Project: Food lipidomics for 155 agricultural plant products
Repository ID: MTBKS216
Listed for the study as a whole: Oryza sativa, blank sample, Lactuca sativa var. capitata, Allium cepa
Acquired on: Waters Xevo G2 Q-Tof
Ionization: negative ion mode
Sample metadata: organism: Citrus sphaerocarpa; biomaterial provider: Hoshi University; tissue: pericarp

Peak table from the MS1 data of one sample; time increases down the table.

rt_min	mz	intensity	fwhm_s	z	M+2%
3.89	322.715	4.9e2	4	-	-
3.89	1037.580	2.6e2	5	-	-
3.89	734.525	2.0e2	2	-	-
3.89	774.538	3.6e2	4	-	-
3.89	121.043	2.4e2	5	-	-
3.90	876.523	3.0e2	3	-	-
3.90	978.578	2.8e2	4	-	-
3.90	787.530	2.5e2	4	-	-
3.91	1003.604	5.8e2	5	-	-
3.91	1099.587	4.1e2	3	-	-
3.91	144.882	3.5e2	21	-	-
3.91	858.618	1.8e2	12	-	-
3.93	843.594	2.3e2	5	-	-
3.93	604.470	1.6e2	3	-	-
3.93	846.538	6.0e2	4	-	-
3.93	762.524	4.8e2	6	-	-
3.93	784.521	3.9e2	5	-	-
3.93	818.522	3.7e2	5	-	-
3.93	882.625	3.1e2	5	-	-
3.93	142.882	2.0e2	14	-	-
3.95	807.541	6.1e2	8	-	-
3.95	697.482	5.3e2	7	-	-
3.95	1477.061	4.5e2	7	-	-
3.95	201.959	2.6e2	8	-	-
3.95	791.539	2.3e2	10	-	-
3.96	810.548	2.8e2	10	-	-
3.96	792.521	2.6e2	8	-	-
3.96	812.432	1.4e2	7	-	-
3.98	1426.999	4.7e2	7	-	-
3.98	694.451	3.0e2	11	-	-
4.01	789.549	5.7e2	10	-	-
4.01	838.548	3.2e2	14	-	-
4.06	767.530	5.8e2	7	1	-
4.06	817.535	5.1e2	14	-	-
4.06	691.431	4.7e2	15	-	-
4.06	809.545	3.3e2	8	-	-
4.08	904.646	2.0e2	7	-	-
4.10	881.624	4.1e2	4	-	-
4.10	728.512	3.8e2	7	-	-
4.10	857.614	3.8e2	8	-	-
4.10	963.599	2.6e2	5	-	-
4.10	733.497	2.1e2	9	-	-
4.10	790.533	3.7e2	8	-	-
4.11	673.485	3.2e2	2	-	-
4.11	882.622	2.8e2	3	-	-
4.11	883.644	1.5e2	5	-	-
4.11	111.006	6.2e2	5	-	-
4.11	871.637	4.4e2	7	-	-
4.11	740.512	3.0e2	1	-	-
4.11	903.647	2.7e2	2	-	-
4.11	907.642	2.1e2	2	-	-
4.11	106.040	1.7e2	2	-	-
4.11	905.605	1.7e2	2	-	-
4.12	299.204	2.3e2	6	-	-
4.12	615.498	2.2e2	2	-	-
4.12	878.517	2.1e2	4	-	-
4.12	929.555	1.4e2	3	-	-
4.12	817.554	5.0e2	2	-	-
4.12	999.629	3.4e2	3	-	-
4.12	699.496	2.9e2	2	-	-
4.12	133.015	2.9e2	7	-	-
4.12	115.006	2.1e2	2	-	-
4.12	324.716	1.8e2	1	-	-
4.13	844.553	2.4e2	10	-	-
4.13	787.545	5.0e2	1	-	-
4.13	875.611	4.9e2	3	-	-
4.13	822.546	4.3e2	3	-	-
4.13	741.576	2.6e2	1	-	-
4.13	121.034	2.5e2	2	-	-
4.13	691.448	2.4e2	2	-	-
4.13	673.475	2.3e2	3	-	-
4.14	322.713	2.1e2	5	-	-
4.14	696.477	5.5e2	5	1	-
4.14	872.556	4.0e2	2	-	-
4.14	823.539	3.1e2	2	-	-
4.14	854.554	2.6e2	3	-	-
4.15	793.539	3.2e2	2	-	-
4.15	728.528	3.0e2	3	-	-
4.16	1484.078	2.6e2	5	-	-
4.17	1561.144	5.2e2	8	-	-
4.17	1453.054	2.5e2	5	-	-
4.19	814.436	4.5e2	7	1	-
4.19	782.494	4.4e2	2	-	-
4.19	715.666	3.5e2	3	-	-
4.19	661.482	1.9e2	5	-	-
4.19	1496.077	1.8e2	6	-	-
4.21	847.559	3.7e2	6	-	-
4.21	938.548	3.2e2	3	-	-
4.22	144.881	3.2e2	6	-	-
4.22	1385.972	2.6e2	6	-	-
4.22	121.042	1.8e2	8	-	-
4.22	778.563	1.3e2	5	-	-
4.23	838.562	2.1e2	6	-	-
4.25	712.504	2.8e2	8	-	-
4.25	1458.055	2.8e2	4	-	-
4.27	768.554	4.5e2	4	-	-
4.27	703.515	3.0e2	4	-	-
4.27	1500.110	2.7e2	3	-	-
4.27	864.578	2.1e2	6	-	-
4.27	123.057	1.6e2	10	-	-
